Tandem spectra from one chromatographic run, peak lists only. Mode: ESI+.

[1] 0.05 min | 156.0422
(72.938,512)
(74.097,174)
(90.948,167)
(113.964,729)
(114.966,56)
(115.965,134)
(130.063,98)
(131.974,350)
(133.974,66)
(156.042,999)

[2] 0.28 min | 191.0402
(62.982,61)
(132.987,7)
(134.019,10)
(173.030,228)
(174.014,18)
(191.040,999)

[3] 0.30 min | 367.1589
(74.097,44)
(135.003,192)
(140.068,999)
(191.040,231)
(191.077,181)

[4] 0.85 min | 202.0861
(156.081,133)
(184.076,999)
(185.079,51)
(202.086,469)

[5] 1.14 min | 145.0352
(84.960,67)
(97.008,82)
(118.065,122)
(121.966,35)
(122.019,999)
(145.035,35)

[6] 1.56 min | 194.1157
(58.066,100)
(107.049,13)
(135.044,372)
(136.047,13)
(194.117,999)

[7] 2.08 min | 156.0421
(72.938,560)
(74.097,184)
(74.938,57)
(90.948,236)
(113.964,765)
(115.964,209)
(130.063,118)
(131.974,441)
(133.975,95)
(156.042,999)

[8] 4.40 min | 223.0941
(56.966,132)
(157.160,52)
(176.981,117)
(177.956,58)
(182.997,149)
(199.997,156)
(201.007,999)
(219.018,569)
(223.094,407)

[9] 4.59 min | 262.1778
(64.978,59)
(81.077,40)
(121.089,40)
(147.080,394)
(148.084,145)
(243.138,95)
(262.178,999)

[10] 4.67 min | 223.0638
(173.837,184)
(176.980,517)
(194.992,200)
(199.997,388)
(208.049,151)
(213.126,191)
(219.090,999)
(223.063,785)

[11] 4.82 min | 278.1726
(51.959,37)
(80.949,219)
(93.936,45)
(219.057,162)
(278.172,999)

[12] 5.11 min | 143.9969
(56.966,58)
(79.019,242)
(84.960,535)
(88.024,228)
(97.008,67)
(102.971,142)
(120.024,51)
(120.981,62)
(121.966,198)
(122.020,999)

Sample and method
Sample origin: Rattus norvegicus
Acquired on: Q Exactive
Latitude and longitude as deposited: 42.06 N, 87.67 W
Strain: Sprague Dawley
Method: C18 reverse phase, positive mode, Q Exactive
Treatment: prebiotic diet (GOS and polydextrose)
Sleep: sleep deprivation
Extract: methanol-water methanol-water (4:1)
Material: blood plasma
Time: time point 4
Title: ONR Primary - Stool and Plasma
